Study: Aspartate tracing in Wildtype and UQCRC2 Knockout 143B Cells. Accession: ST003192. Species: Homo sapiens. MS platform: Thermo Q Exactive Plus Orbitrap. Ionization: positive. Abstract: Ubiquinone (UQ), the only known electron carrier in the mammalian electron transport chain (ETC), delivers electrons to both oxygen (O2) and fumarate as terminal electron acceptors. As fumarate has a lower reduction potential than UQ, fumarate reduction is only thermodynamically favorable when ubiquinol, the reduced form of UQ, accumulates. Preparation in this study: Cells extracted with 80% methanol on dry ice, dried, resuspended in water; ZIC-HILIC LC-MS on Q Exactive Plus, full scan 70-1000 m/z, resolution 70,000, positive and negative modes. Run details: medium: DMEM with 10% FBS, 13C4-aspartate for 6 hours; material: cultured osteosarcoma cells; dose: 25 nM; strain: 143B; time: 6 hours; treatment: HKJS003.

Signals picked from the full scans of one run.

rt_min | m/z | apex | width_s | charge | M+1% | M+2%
4.42 | 134.117 | 4.5e4 | 20 | - | - | -
4.42 | 101.071 | 3.2e4 | 13 | - | - | -
4.42 | 123.117 | 3.0e4 | 32 | - | - | -
4.42 | 708.509 | 2.9e4 | 16 | - | - | -
4.44 | 142.086 | 1.3e5 | 36 | - | - | -
4.44 | 429.029 | 9.4e4 | 14 | - | - | -
4.44 | 220.091 | 7.5e4 | 23 | - | - | -
4.44 | 260.160 | 6.8e4 | 26 | - | - | -
4.44 | 177.091 | 5.4e4 | 13 | - | - | -
4.44 | 247.117 | 4.6e4 | 16 | - | - | -
4.44 | 255.231 | 4.1e4 | 14 | - | - | -
4.44 | 217.106 | 3.3e4 | 22 | - | - | -
4.44 | 216.123 | 3.0e4 | 9 | - | - | -
4.47 | 220.010 | 8.7e4 | 16 | - | - | -
4.47 | 220.080 | 8.1e4 | 14 | - | - | -
4.47 | 81.070 | 6.9e4 | 381 | - | - | -
4.47 | 222.148 | 4.8e4 | 19 | - | - | -
4.47 | 206.190 | 4.4e4 | 12 | - | - | -
4.47 | 284.961 | 4.3e4 | 17 | - | - | -
4.47 | 199.176 | 3.9e4 | 13 | - | - | -
4.47 | 242.175 | 3.7e4 | 33 | - | - | -
4.49 | 220.100 | 1.7e5 | 20 | - | - | -
4.49 | 112.076 | 6.3e4 | 110 | - | - | -
4.49 | 261.120 | 4.7e4 | 141 | - | - | -
4.49 | 161.111 | 4.7e4 | 144 | - | - | -
4.49 | 173.156 | 4.6e4 | 29 | - | - | -
4.49 | 280.055 | 4.5e4 | 17 | - | - | -
4.49 | 256.169 | 3.4e4 | 9 | - | - | -
4.51 | 324.091 | 2.0e5 | 23 | - | - | -
4.51 | 116.034 | 1.6e5 | 23 | - | - | -
4.51 | 365.067 | 1.1e5 | 14 | - | - | -
4.51 | 115.087 | 7.9e4 | 19 | - | - | -
4.51 | 147.055 | 6.0e4 | 150 | - | - | -
4.51 | 461.196 | 5.9e4 | 14 | - | - | -
4.51 | 175.096 | 5.0e4 | 49 | - | - | -
4.51 | 317.064 | 4.9e4 | 14 | - | - | -
4.51 | 323.094 | 4.8e4 | 20 | - | - | -
4.51 | 265.175 | 4.5e4 | 10 | - | - | -
4.51 | 230.173 | 3.3e4 | 12 | - | - | -
4.54 | 103.956 | 1.7e5 | 10 | - | - | -
